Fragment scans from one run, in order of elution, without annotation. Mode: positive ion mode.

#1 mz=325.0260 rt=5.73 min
Product m/z	315.042	299.010	297.031	167.005	64.978	56.965
Abundance	0.51	0.08	1.00	0.25	0.06	0.24

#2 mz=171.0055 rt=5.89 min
Product m/z	150.014	149.941	148.977	132.004	131.930	128.144	125.962	122.019	100.112	99.003	90.903
Abundance	1.00	0.23	0.10	0.16	0.07	0.04	0.05	0.64	0.06	0.09	0.12

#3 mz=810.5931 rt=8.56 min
Product m/z	751.584	733.387	474.298	411.037	349.251	189.016	184.073	146.981	86.096
Abundance	0.05	0.07	0.06	0.05	0.05	0.04	1.00	0.44	0.43

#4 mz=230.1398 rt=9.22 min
Product m/z	230.142	190.177	189.113	148.087	130.968	121.974
Abundance	1.00	0.06	0.11	0.13	0.06	0.07

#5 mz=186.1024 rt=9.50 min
Product m/z	186.103	163.965	141.983	135.970	134.962	123.964	119.975	118.967	117.960	116.952	88.022	83.086
Abundance	0.12	0.19	0.05	0.12	0.26	0.14	1.00	0.59	0.22	0.27	0.17	0.04

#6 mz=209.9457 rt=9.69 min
Product m/z	192.101	151.087	151.038	150.102	150.065	126.065	59.061
Abundance	0.33	0.34	1.00	0.98	0.52	0.29	0.29

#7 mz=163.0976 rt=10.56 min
Product m/z	163.098	122.071	63.989
Abundance	1.00	0.08	0.04

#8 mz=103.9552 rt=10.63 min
Product m/z	77.783	75.602	62.929	50.151
Abundance	0.05	0.05	1.00	0.05

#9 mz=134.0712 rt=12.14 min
Product m/z	134.071	123.965	99.006	91.001	90.001	64.928
Abundance	1.00	0.39	0.09	0.08	0.20	0.52

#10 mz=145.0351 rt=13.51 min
Product m/z	122.019	121.966	120.981	118.967	103.955	102.970	97.007	84.960	62.929
Abundance	1.00	0.65	0.11	0.05	0.06	0.21	0.09	0.75	0.12

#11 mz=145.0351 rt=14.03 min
Product m/z	122.019	121.966	120.981	103.955	102.970	97.008	84.960	62.929
Abundance	1.00	0.62	0.10	0.05	0.21	0.11	0.71	0.11

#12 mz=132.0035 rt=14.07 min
Product m/z	125.961	122.019	113.964	108.958	107.950	99.003	97.008	90.948	90.903	88.004	87.004	86.097	72.937	71.930
Abundance	0.12	0.76	0.62	0.13	0.08	0.40	0.14	0.51	0.05	0.07	0.05	0.07	1.00	0.04

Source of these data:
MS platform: Q Exactive
Sample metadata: method: Kinetex 2.6 um C18; run type: blank
Title: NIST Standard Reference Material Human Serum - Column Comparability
